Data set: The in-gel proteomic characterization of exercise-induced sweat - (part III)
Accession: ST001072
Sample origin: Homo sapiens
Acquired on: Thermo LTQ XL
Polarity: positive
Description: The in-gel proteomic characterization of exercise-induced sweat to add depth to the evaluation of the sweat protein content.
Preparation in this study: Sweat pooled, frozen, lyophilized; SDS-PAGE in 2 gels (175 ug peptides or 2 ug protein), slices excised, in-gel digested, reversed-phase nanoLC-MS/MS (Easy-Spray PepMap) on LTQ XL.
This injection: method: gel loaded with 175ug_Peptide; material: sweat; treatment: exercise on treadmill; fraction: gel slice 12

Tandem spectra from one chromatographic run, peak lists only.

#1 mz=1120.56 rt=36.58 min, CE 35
1103.56 819 | 1102.49 999 | 1092.65 455 | 1092.01 68 | 1085.58 138 | 1084.55 78 | 1075.51 135 | 1074.55 76 | 1021.50 180 | 1007.54 713 | 1006.82 85 | 1005.57 58 | 991.64 182 | 990.69 86 | 989.49 126 | 973.52 91 | 906.49 71 | 893.41 60 | 892.48 56 | 890.51 63 | 878.47 216 | 860.45 92 | 793.49 57 | 779.45 61 | 775.49 66 | 765.51 63 | 664.39 85 | 551.22 80

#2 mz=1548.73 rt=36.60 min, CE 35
1531.79 999 | 1530.81 610 | 1530.10 100 | 1520.74 234 | 1514.81 112 | 1513.76 232 | 1512.74 81 | 1503.73 82 | 1502.64 44 | 1449.73 105 | 1435.60 266 | 1420.74 55 | 1419.74 61 | 1417.71 66 | 1402.69 76 | 1401.78 56 | 1291.49 66 | 1249.62 55 | 1231.54 41 | 1177.48 44 | 1120.65 160 | 1102.82 43 | 991.38 87 | 878.30 78 | 779.39 55

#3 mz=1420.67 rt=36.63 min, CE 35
1403.68 999 | 1402.85 950 | 1402.13 264 | 1392.72 400 | 1386.67 98 | 1385.66 243 | 1384.82 115 | 1376.62 87 | 1375.53 151 | 1374.68 57 | 1321.66 197 | 1307.77 224 | 1307.16 90 | 1291.61 185 | 1290.46 96 | 1289.42 116 | 1274.63 50 | 1273.68 65 | 1178.67 62 | 1177.77 83 | 1121.54 56 | 1120.51 191 | 1102.50 53 | 1093.45 74 | 1075.54 69 | 991.57 47 | 878.38 145 | 765.43 62

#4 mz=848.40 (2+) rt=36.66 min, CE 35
1120.51 100 | 991.66 71 | 878.53 98 | 835.11 99 | 834.41 270 | 832.01 90 | 831.23 999 | 830.27 385 | 826.53 67 | 825.84 160 | 822.36 72 | 818.33 75 | 802.11 63 | 799.10 126 | 792.20 211 | 791.07 59 | 783.74 241 | 782.86 128 | 781.64 71 | 779.53 80 | 775.69 117 | 774.78 157 | 766.29 92 | 735.14 74 | 734.25 123 | 733.26 80 | 711.82 84 | 666.28 101

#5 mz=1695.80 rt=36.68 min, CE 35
1679.79 447 | 1678.84 999 | 1677.92 570 | 1668.73 100 | 1667.74 205 | 1666.77 47 | 1662.85 98 | 1661.66 222 | 1660.69 285 | 1659.59 45 | 1651.88 183 | 1650.89 136 | 1649.73 52 | 1597.62 76 | 1596.72 63 | 1583.74 95 | 1582.54 233 | 1579.03 44 | 1566.78 47 | 1565.77 57 | 1564.74 61 | 1532.01 47 | 1467.59 43 | 1453.81 48 | 1436.49 49 | 1368.73 45 | 1354.50 52 | 1120.87 53

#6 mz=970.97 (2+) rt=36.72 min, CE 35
1549.80 102 | 1548.68 180 | 1420.57 168 | 1291.70 113 | 1121.62 183 | 1120.58 522 | 1064.51 106 | 1063.43 368 | 991.56 229 | 954.13 287 | 953.42 90 | 950.39 266 | 905.25 999 | 896.73 605 | 895.99 184 | 891.17 174 | 888.11 100 | 887.39 101 | 879.49 152 | 878.47 599 | 848.69 700 | 840.62 118 | 839.88 310 | 831.15 131 | 821.38 165 | 779.42 162 | 689.37 89 | 664.39 142

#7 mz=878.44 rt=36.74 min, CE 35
861.39 999 | 860.47 763 | 859.72 208 | 850.59 501 | 849.85 66 | 843.52 146 | 842.67 91 | 833.53 131 | 832.65 69 | 779.48 129 | 765.39 546 | 763.60 128 | 762.41 48 | 761.43 149 | 748.37 58 | 747.34 54 | 746.59 41 | 741.51 44 | 733.57 51 | 692.51 71 | 666.44 46 | 664.45 111 | 651.39 46 | 650.44 87 | 579.45 62 | 551.36 95 | 536.30 47 | 480.24 53

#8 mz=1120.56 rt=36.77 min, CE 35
1103.62 825 | 1102.66 999 | 1101.93 251 | 1092.53 500 | 1085.54 157 | 1075.66 195 | 1074.36 56 | 1031.64 58 | 1021.54 182 | 1007.49 550 | 1006.81 126 | 1005.46 95 | 991.60 136 | 990.73 62 | 989.53 164 | 973.61 91 | 893.43 55 | 890.26 61 | 878.51 211 | 833.46 60 | 821.32 100 | 793.38 70 | 778.58 56 | 775.35 63 | 765.42 80 | 664.45 77 | 662.29 66 | 551.46 73

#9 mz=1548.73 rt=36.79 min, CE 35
1531.76 999 | 1530.77 751 | 1520.71 217 | 1514.80 145 | 1513.73 225 | 1512.85 67 | 1503.86 60 | 1502.80 70 | 1488.02 43 | 1486.75 56 | 1469.10 42 | 1449.43 109 | 1435.72 112 | 1430.99 43 | 1420.51 67 | 1418.36 80 | 1402.52 74 | 1384.49 47 | 1318.71 56 | 1291.75 80 | 1249.66 62 | 1230.80 44 | 1120.57 131 | 991.46 92 | 878.74 67 | 877.88 45 | 765.43 44

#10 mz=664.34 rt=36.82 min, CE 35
647.35 794 | 646.26 999 | 645.42 131 | 643.86 48 | 636.34 261 | 629.33 179 | 628.29 158 | 627.54 63 | 619.26 118 | 617.90 66 | 604.59 50 | 570.01 63 | 551.30 127 | 550.19 98 | 533.36 53 | 517.28 41 | 472.12 99 | 386.53 52 | 347.15 46

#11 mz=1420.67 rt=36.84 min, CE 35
1406.33 55 | 1403.76 999 | 1402.81 871 | 1402.07 491 | 1392.65 375 | 1385.64 296 | 1384.41 61 | 1376.68 109 | 1375.58 96 | 1374.72 120 | 1321.77 110 | 1308.16 47 | 1307.51 263 | 1291.71 198 | 1290.45 53 | 1289.19 67 | 1207.08 46 | 1206.34 50 | 1192.69 78 | 1178.66 90 | 1121.52 52 | 1120.58 133 | 1102.57 47 | 1079.73 56 | 1007.52 59 | 991.70 64 | 890.68 62 | 878.51 91

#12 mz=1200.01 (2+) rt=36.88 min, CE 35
1823.81 222 | 1822.80 293 | 1736.76 277 | 1735.82 348 | 1660.70 172 | 1589.73 520 | 1588.69 852 | 1531.70 459 | 1475.74 203 | 1474.62 368 | 1417.71 301 | 1342.55 235 | 1331.60 232 | 1330.53 396 | 1273.57 256 | 1255.54 209 | 1182.38 999 | 1143.25 343 | 1127.70 287 | 1126.60 734 | 1040.82 521 | 1039.56 597 | 982.62 242 | 925.46 261 | 868.47 294 | 793.34 204 | 721.39 561 | 664.35 224

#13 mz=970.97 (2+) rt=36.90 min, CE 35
1549.83 186 | 1548.82 219 | 1421.51 162 | 1420.51 264 | 1121.60 337 | 1120.55 893 | 1064.51 164 | 1063.40 510 | 1046.41 156 | 991.53 400 | 953.78 481 | 950.38 446 | 905.54 598 | 904.93 999 | 896.77 922 | 896.00 345 | 891.00 181 | 888.16 207 | 882.29 154 | 879.50 234 | 878.40 907 | 848.73 972 | 839.98 716 | 831.34 265 | 821.38 293 | 779.31 230 | 689.19 161 | 664.29 192

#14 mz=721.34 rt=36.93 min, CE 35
704.45 999 | 703.43 966 | 702.62 265 | 700.87 74 | 687.41 83 | 686.27 394 | 685.21 113 | 677.10 53 | 669.53 88 | 661.51 75 | 643.39 81 | 627.97 50 | 627.04 74 | 625.13 58 | 607.09 173 | 590.43 69 | 584.66 49 | 555.45 49 | 550.47 51 | 533.38 62 | 529.21 277 | 493.28 50 | 490.31 59 | 472.18 323 | 415.15 120 | 388.18 59 | 348.16 73 | 329.17 89

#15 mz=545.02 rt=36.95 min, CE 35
527.30 487 | 526.39 314 | 524.94 61 | 509.10 107 | 501.17 100 | 450.94 62 | 386.03 52 | 384.99 49 | 384.00 999 | 355.99 760 | 184.08 47

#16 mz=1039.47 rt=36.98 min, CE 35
1022.62 688 | 1021.54 999 | 1020.82 625 | 1019.85 159 | 1017.53 91 | 1012.61 106 | 1009.03 75 | 1007.93 93 | 1006.57 76 | 1004.34 304 | 1003.09 156 | 999.69 83 | 982.25 76 | 979.68 114 | 965.93 93 | 935.82 75 | 925.64 145 | 916.73 85 | 908.37 105 | 903.00 103 | 883.70 67 | 847.39 169 | 790.26 109 | 733.53 193 | 704.51 71 | 676.36 294 | 529.42 79 | 472.15 108

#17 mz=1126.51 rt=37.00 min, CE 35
1111.55 46 | 1109.65 233 | 1108.53 999 | 1107.82 426 | 1106.58 41 | 1104.15 47 | 1099.46 43 | 1098.83 63 | 1096.61 197 | 1095.53 44 | 1091.52 168 | 1090.39 300 | 1084.06 46 | 1079.61 43 | 1073.16 50 | 1072.51 78 | 1062.32 54 | 1061.37 69 | 1048.39 41 | 1011.85 47 | 982.53 134 | 967.34 74 | 763.40 55 | 745.24 53 | 733.39 43 | 676.09 42 | 619.47 59 | 490.41 45

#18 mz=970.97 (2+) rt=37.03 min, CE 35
1549.71 175 | 1548.72 229 | 1420.61 214 | 1121.69 270 | 1120.57 821 | 1064.49 180 | 1063.40 463 | 991.57 397 | 954.27 473 | 953.45 263 | 951.36 172 | 950.33 398 | 905.49 715 | 904.89 750 | 897.07 197 | 896.38 803 | 891.19 267 | 887.42 214 | 879.53 320 | 878.45 941 | 848.67 999 | 840.19 485 | 839.50 278 | 831.05 208 | 822.45 169 | 821.38 228 | 779.42 250 | 664.29 171

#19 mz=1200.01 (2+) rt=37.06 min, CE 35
1822.86 184 | 1736.79 250 | 1735.83 472 | 1589.75 605 | 1588.73 999 | 1532.83 247 | 1531.74 334 | 1475.75 317 | 1474.64 310 | 1417.73 364 | 1342.61 189 | 1331.76 227 | 1330.62 402 | 1273.63 241 | 1255.47 216 | 1182.60 894 | 1181.89 571 | 1173.45 193 | 1127.70 336 | 1126.70 693 | 1040.82 516 | 1039.51 658 | 983.83 186 | 982.60 278 | 925.37 397 | 868.41 212 | 721.32 627 | 664.50 237

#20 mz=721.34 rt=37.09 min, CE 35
711.64 82 | 704.36 894 | 703.61 336 | 703.01 999 | 702.12 93 | 700.91 112 | 687.47 96 | 686.38 298 | 685.07 163 | 684.42 82 | 676.97 124 | 675.16 79 | 669.43 121 | 661.21 97 | 632.90 63 | 627.91 105 | 626.83 120 | 607.47 82 | 606.85 253 | 598.99 118 | 590.26 100 | 585.03 65 | 550.32 64 | 532.97 63 | 529.31 235 | 472.24 223 | 415.31 75 | 329.15 66

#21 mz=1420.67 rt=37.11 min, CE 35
1403.60 999 | 1402.62 894 | 1401.54 63 | 1399.34 59 | 1393.11 81 | 1392.50 236 | 1387.05 115 | 1385.96 200 | 1384.83 124 | 1383.75 53 | 1376.61 160 | 1375.57 256 | 1358.55 102 | 1321.55 118 | 1307.47 353 | 1306.30 67 | 1291.75 122 | 1289.41 56 | 1193.40 88 | 1190.05 83 | 1178.14 64 | 1120.28 107 | 991.40 72 | 962.65 67 | 878.54 77 | 866.22 55 | 851.57 52 | 551.49 84

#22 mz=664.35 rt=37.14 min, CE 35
647.33 877 | 646.23 999 | 645.32 248 | 644.08 73 | 636.45 270 | 635.73 49 | 629.24 202 | 628.10 172 | 627.39 44 | 620.23 102 | 619.33 108 | 618.07 91 | 606.03 46 | 605.03 43 | 570.90 83 | 570.02 94 | 551.22 123 | 549.83 74 | 533.25 42 | 472.15 92 | 404.23 50

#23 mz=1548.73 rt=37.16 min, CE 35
1531.75 999 | 1530.64 438 | 1521.31 74 | 1520.53 180 | 1514.67 110 | 1513.81 166 | 1512.90 70 | 1510.17 40 | 1504.89 124 | 1503.91 115 | 1478.89 49 | 1449.80 41 | 1435.79 184 | 1420.39 47 | 1419.34 49 | 1402.96 51 | 1345.10 57 | 1321.69 60 | 1232.59 54 | 1221.67 58 | 1120.67 59 | 1102.43 54 | 991.71 55 | 878.62 101 | 779.48 43 | 666.42 48

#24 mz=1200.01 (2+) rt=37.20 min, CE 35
1736.69 367 | 1735.75 399 | 1717.82 200 | 1660.85 299 | 1589.67 446 | 1588.73 931 | 1532.62 199 | 1531.67 416 | 1475.73 227 | 1474.71 372 | 1331.83 224 | 1330.70 374 | 1255.56 190 | 1182.85 334 | 1182.04 999 | 1173.37 283 | 1143.14 225 | 1127.66 327 | 1126.61 749 | 1041.57 309 | 1040.64 334 | 1039.53 626 | 982.50 285 | 925.46 328 | 868.68 332 | 793.37 251 | 775.32 186 | 721.31 725

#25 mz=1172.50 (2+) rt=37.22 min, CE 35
1781.00 137 | 1634.84 149 | 1633.72 264 | 1576.91 102 | 1519.59 221 | 1484.63 186 | 1432.70 199 | 1345.61 149 | 1257.28 193 | 1232.59 106 | 1231.78 152 | 1156.86 147 | 1154.16 999 | 1149.80 105 | 1145.61 107 | 1140.44 131 | 1127.86 122 | 1100.38 270 | 1090.71 130 | 1076.27 116 | 1069.60 190 | 1068.52 561 | 1057.04 141 | 1056.32 102 | 1011.57 151 | 841.64 625 | 784.51 130 | 580.40 299

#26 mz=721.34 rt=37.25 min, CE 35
711.78 70 | 704.36 674 | 703.36 999 | 702.66 469 | 701.11 190 | 689.68 67 | 686.38 247 | 685.26 145 | 684.42 164 | 677.25 107 | 676.09 84 | 674.68 82 | 669.49 78 | 661.60 159 | 650.13 66 | 646.90 87 | 627.97 142 | 627.00 87 | 624.46 61 | 607.22 311 | 605.70 57 | 598.76 76 | 590.35 128 | 585.06 182 | 529.13 124 | 493.31 58 | 472.25 190 | 415.23 84

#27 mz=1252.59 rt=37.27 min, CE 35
1235.57 261 | 1234.64 999 | 1233.74 440 | 1231.20 97 | 1229.68 148 | 1225.18 70 | 1224.06 61 | 1222.28 104 | 1221.15 106 | 1218.53 83 | 1217.58 117 | 1216.00 122 | 1207.69 64 | 1200.20 114 | 1198.27 75 | 1181.47 60 | 1178.70 87 | 1138.96 58 | 1124.67 259 | 1107.61 80 | 1095.52 70 | 946.70 115 | 896.54 70 | 799.52 64 | 732.50 60 | 685.33 117 | 671.53 65 | 614.60 95

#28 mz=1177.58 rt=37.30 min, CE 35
1160.72 999 | 1159.75 907 | 1159.15 423 | 1158.31 133 | 1149.58 681 | 1142.65 123 | 1141.51 240 | 1133.66 226 | 1132.41 255 | 1102.75 306 | 1078.53 368 | 1064.63 664 | 1063.34 87 | 1062.58 87 | 1048.71 115 | 1047.55 99 | 1046.63 194 | 1040.58 86 | 991.55 302 | 973.80 79 | 963.53 84 | 878.54 459 | 861.48 121 | 860.50 288 | 843.55 85 | 779.40 134 | 765.37 81 | 761.27 132

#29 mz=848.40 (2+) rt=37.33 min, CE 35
1120.60 113 | 878.59 149 | 835.81 100 | 834.50 402 | 832.60 106 | 831.51 330 | 830.81 999 | 830.09 379 | 829.35 470 | 827.81 179 | 825.86 384 | 821.78 140 | 818.61 118 | 811.85 173 | 802.06 103 | 798.92 156 | 791.83 299 | 790.40 116 | 784.41 130 | 783.35 287 | 774.94 290 | 766.27 161 | 761.43 155 | 734.02 176 | 726.13 105 | 711.68 102 | 676.18 195 | 666.55 138

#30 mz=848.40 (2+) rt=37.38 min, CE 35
878.40 111 | 835.63 91 | 834.53 321 | 832.74 91 | 831.52 417 | 830.82 737 | 830.11 999 | 829.25 149 | 826.04 200 | 818.17 137 | 817.28 99 | 812.18 103 | 811.41 92 | 801.65 150 | 799.06 118 | 791.96 236 | 783.60 196 | 782.73 117 | 781.51 107 | 779.58 91 | 774.84 95 | 773.90 111 | 765.90 128 | 753.83 123 | 733.77 215 | 725.93 117 | 711.90 146 | 666.31 92

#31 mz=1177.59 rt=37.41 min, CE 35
1160.68 878 | 1159.74 999 | 1159.10 437 | 1149.60 534 | 1145.37 123 | 1142.39 321 | 1141.29 192 | 1133.79 105 | 1132.68 118 | 1131.62 153 | 1102.59 285 | 1078.38 273 | 1064.73 589 | 1064.05 242 | 1048.66 202 | 1046.41 116 | 991.53 188 | 963.62 115 | 950.40 162 | 930.91 105 | 878.40 376 | 861.64 109 | 860.77 195 | 850.52 109 | 832.55 119 | 779.42 111 | 765.18 105 | 551.20 101

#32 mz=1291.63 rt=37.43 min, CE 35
1276.99 81 | 1274.69 733 | 1273.70 999 | 1272.85 320 | 1263.63 302 | 1260.66 101 | 1257.61 165 | 1256.52 130 | 1247.69 144 | 1246.66 173 | 1245.93 99 | 1178.45 367 | 1177.26 87 | 1161.67 84 | 1160.68 92 | 1159.63 90 | 1120.67 846 | 1103.61 141 | 1102.50 161 | 992.46 150 | 991.43 424 | 974.41 98 | 878.46 490 | 861.46 125 | 779.35 296 | 765.28 120 | 664.36 187 | 534.25 81

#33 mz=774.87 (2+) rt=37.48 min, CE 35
1121.77 91 | 1120.60 171 | 991.55 130 | 878.49 177 | 765.84 64 | 760.89 86 | 758.15 382 | 757.08 999 | 755.81 107 | 754.75 151 | 739.01 186 | 718.61 200 | 711.76 100 | 710.92 173 | 709.58 71 | 708.25 63 | 702.07 90 | 682.07 69 | 680.92 86 | 671.17 126 | 664.47 63 | 661.06 127 | 660.38 65 | 654.01 82 | 653.09 78 | 644.94 71 | 639.02 67 | 557.64 89

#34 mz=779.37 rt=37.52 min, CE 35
762.32 996 | 761.37 999 | 760.67 489 | 759.14 99 | 751.43 416 | 744.65 143 | 743.95 169 | 742.93 119 | 735.09 78 | 734.18 190 | 732.98 85 | 694.32 61 | 684.85 88 | 666.30 496 | 665.14 97 | 664.43 525 | 648.47 79 | 647.29 119 | 646.29 85 | 642.99 63 | 636.35 76 | 631.27 67 | 609.31 69 | 552.26 77 | 551.28 354 | 534.41 145 | 480.27 279 | 437.29 129

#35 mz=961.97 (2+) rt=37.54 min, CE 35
1421.85 235 | 1420.59 231 | 1121.72 406 | 1120.56 999 | 1046.50 259 | 1045.47 661 | 992.60 261 | 991.53 630 | 944.66 473 | 943.59 292 | 932.38 637 | 905.20 839 | 896.83 595 | 895.98 224 | 891.06 169 | 887.57 265 | 882.26 193 | 879.54 272 | 878.54 902 | 848.72 790 | 846.71 164 | 839.95 820 | 831.54 181 | 825.87 181 | 803.25 333 | 779.48 215 | 775.24 209 | 664.42 207

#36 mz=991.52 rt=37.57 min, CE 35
974.41 999 | 973.45 889 | 972.66 286 | 969.46 74 | 963.64 474 | 962.97 66 | 956.47 170 | 947.26 77 | 946.54 180 | 945.55 66 | 927.58 202 | 892.56 152 | 878.55 675 | 877.61 157 | 876.50 138 | 874.51 67 | 862.49 71 | 861.37 130 | 860.47 152 | 854.66 92 | 842.30 75 | 833.15 129 | 805.54 100 | 779.18 69 | 761.24 95 | 692.33 92 | 664.21 70 | 480.45 76

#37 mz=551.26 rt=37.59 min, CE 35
534.24 867 | 533.15 999 | 532.37 258 | 530.83 71 | 523.36 176 | 522.63 64 | 516.21 143 | 515.13 143 | 513.00 58 | 508.10 56 | 507.04 115 | 506.23 123 | 505.04 98 | 490.24 42 | 489.11 73 | 457.00 108 | 438.09 99 | 437.08 120 | 429.12 48 | 419.13 52 | 363.07 61 | 347.28 60 | 252.23 81

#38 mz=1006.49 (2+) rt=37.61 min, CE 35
1548.67 216 | 1120.54 439 | 991.61 494 | 989.28 724 | 988.52 722 | 987.70 999 | 986.76 280 | 970.07 343 | 962.19 661 | 961.23 199 | 960.17 181 | 941.69 271 | 904.97 450 | 896.10 198 | 892.55 582 | 891.85 335 | 890.81 191 | 886.76 227 | 883.04 185 | 882.09 214 | 878.68 361 | 878.08 174 | 868.95 188 | 848.33 341 | 839.74 253 | 779.63 196 | 778.99 179 | 664.35 274

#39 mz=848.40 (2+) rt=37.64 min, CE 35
832.27 92 | 831.20 600 | 830.11 999 | 828.98 154 | 825.90 187 | 817.27 100 | 811.57 85 | 802.07 137 | 783.67 110 | 775.04 117 | 754.71 80 | 733.82 141 | 732.78 90 | 725.75 79 | 712.16 115 | 701.38 78 | 684.41 83 | 666.38 96 | 619.45 81 | 618.46 213 | 617.38 72 | 588.35 253 | 587.37 98 | 571.38 96 | 570.43 111 | 474.22 89 | 456.38 70 | 343.15 103

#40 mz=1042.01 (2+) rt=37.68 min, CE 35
1809.95 127 | 1808.83 150 | 1695.79 140 | 1548.74 177 | 1420.71 142 | 1291.60 134 | 1206.68 114 | 1205.59 249 | 1121.70 153 | 1120.58 392 | 1092.58 147 | 1024.88 170 | 997.78 999 | 992.61 116 | 991.59 257 | 989.60 147 | 988.91 376 | 980.26 113 | 963.47 163 | 962.61 144 | 961.94 175 | 953.36 122 | 905.21 294 | 896.42 185 | 878.49 386 | 848.76 166 | 839.85 118 | 664.42 109

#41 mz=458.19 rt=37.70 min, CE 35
441.19 422 | 440.21 600 | 439.48 270 | 430.07 842 | 423.23 216 | 422.46 122 | 415.02 237 | 414.16 77 | 413.18 237 | 412.12 112 | 395.27 62 | 386.45 57 | 373.01 121 | 370.91 44 | 356.21 52 | 355.14 57 | 344.99 999 | 343.24 133 | 232.96 44 | 230.08 184 | 229.03 168 | 212.19 40 | 201.13 73 | 183.18 44

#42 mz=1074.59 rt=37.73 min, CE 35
1057.48 811 | 1056.32 999 | 1055.63 395 | 1039.47 182 | 1036.13 145 | 1030.73 139 | 928.41 449 | 911.51 392 | 846.45 990 | 815.28 715 | 798.34 833 | 797.42 213 | 780.37 186 | 770.38 319 | 702.33 340 | 685.33 492 | 684.24 145 | 683.39 290 | 682.64 172 | 667.34 354 | 657.28 203 | 639.26 193 | 617.39 313 | 586.38 140 | 571.31 218 | 569.75 138 | 554.26 276 | 504.16 195

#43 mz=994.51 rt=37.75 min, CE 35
985.19 87 | 977.52 816 | 976.64 999 | 975.88 508 | 966.54 283 | 965.92 197 | 960.49 53 | 959.46 99 | 958.39 247 | 950.63 192 | 949.59 103 | 948.85 47 | 947.77 49 | 936.91 46 | 933.51 53 | 932.46 60 | 927.53 47 | 899.78 46 | 881.67 132 | 880.85 121 | 879.90 117 | 857.85 52 | 844.09 52 | 805.38 47 | 768.37 75 | 739.41 76 | 626.26 58 | 530.46 84

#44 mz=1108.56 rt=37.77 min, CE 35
1091.59 999 | 1090.63 748 | 1089.98 191 | 1089.37 150 | 1088.04 68 | 1083.88 57 | 1080.58 127 | 1073.20 154 | 1072.08 70 | 1062.71 51 | 995.67 75 | 994.61 68 | 993.92 82 | 972.43 88 | 950.36 47 | 937.81 55 | 937.17 77 | 882.41 248 | 865.34 64 | 823.50 142 | 805.64 51 | 795.49 68 | 781.41 89 | 763.45 166 | 644.39 505 | 627.41 175 | 610.36 51 | 465.27 144

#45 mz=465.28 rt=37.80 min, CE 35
464.96 61 | 448.09 110 | 447.11 999 | 446.20 63 | 445.01 79 | 437.27 564 | 428.98 83 | 422.03 52 | 421.08 115 | 419.23 126 | 392.13 43 | 380.29 144 | 370.92 60 | 362.21 101 | 352.36 164 | 319.22 60 | 239.05 62

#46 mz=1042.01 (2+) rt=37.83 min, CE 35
1809.99 144 | 1808.81 140 | 1695.82 145 | 1548.71 185 | 1420.44 140 | 1291.60 102 | 1205.63 311 | 1121.63 176 | 1120.55 453 | 1092.43 166 | 1025.09 186 | 1024.35 110 | 997.79 999 | 992.74 141 | 991.59 343 | 989.60 215 | 988.90 232 | 963.40 184 | 962.22 334 | 953.88 141 | 905.56 199 | 904.90 168 | 897.10 112 | 896.27 175 | 878.49 362 | 848.37 145 | 839.76 166 | 664.36 102

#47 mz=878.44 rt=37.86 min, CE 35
861.50 999 | 860.48 770 | 859.62 189 | 858.89 53 | 850.41 622 | 843.54 193 | 842.72 58 | 841.61 68 | 834.60 63 | 833.58 139 | 832.86 77 | 831.81 63 | 779.44 104 | 765.54 471 | 764.83 161 | 763.62 144 | 761.46 157 | 749.64 64 | 744.49 58 | 742.76 53 | 741.54 66 | 692.54 112 | 666.32 55 | 664.30 134 | 650.34 78 | 648.18 53 | 579.34 58 | 551.21 120

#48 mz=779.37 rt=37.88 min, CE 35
762.40 999 | 761.44 808 | 760.65 493 | 759.00 70 | 751.60 279 | 750.95 67 | 744.33 225 | 743.09 135 | 735.19 73 | 734.29 206 | 733.13 90 | 719.80 74 | 684.95 76 | 666.38 478 | 664.75 433 | 664.14 97 | 656.83 60 | 647.42 116 | 646.53 89 | 643.80 66 | 642.96 105 | 619.32 56 | 591.21 79 | 552.31 57 | 551.25 276 | 534.35 124 | 480.27 200 | 437.28 114

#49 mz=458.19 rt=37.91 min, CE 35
458.01 68 | 441.18 592 | 440.09 999 | 439.26 250 | 438.13 98 | 430.19 673 | 429.56 183 | 423.28 189 | 422.34 117 | 416.91 82 | 415.02 381 | 414.21 209 | 413.17 213 | 412.04 62 | 399.33 62 | 395.05 92 | 394.03 59 | 385.99 57 | 373.00 68 | 365.06 59 | 363.82 75 | 355.14 70 | 345.18 852 | 344.25 124 | 343.14 105 | 232.98 68 | 230.14 193 | 229.05 169

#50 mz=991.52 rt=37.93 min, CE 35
974.44 999 | 973.43 824 | 972.83 288 | 969.91 141 | 963.54 638 | 956.64 75 | 955.76 89 | 954.75 67 | 953.00 68 | 946.66 152 | 945.48 94 | 929.00 72 | 927.55 341 | 892.59 210 | 878.52 664 | 877.85 247 | 876.52 122 | 862.61 84 | 860.39 172 | 854.45 108 | 805.74 107 | 779.30 95 | 777.63 100 | 764.41 67 | 761.28 81 | 746.35 77 | 692.43 69 | 551.07 80

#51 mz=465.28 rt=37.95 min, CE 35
464.98 65 | 448.24 142 | 447.24 999 | 446.61 279 | 444.99 100 | 437.23 493 | 429.12 78 | 424.13 52 | 422.07 83 | 421.10 156 | 420.35 55 | 419.25 125 | 380.25 120 | 371.17 86 | 362.25 62 | 352.19 122
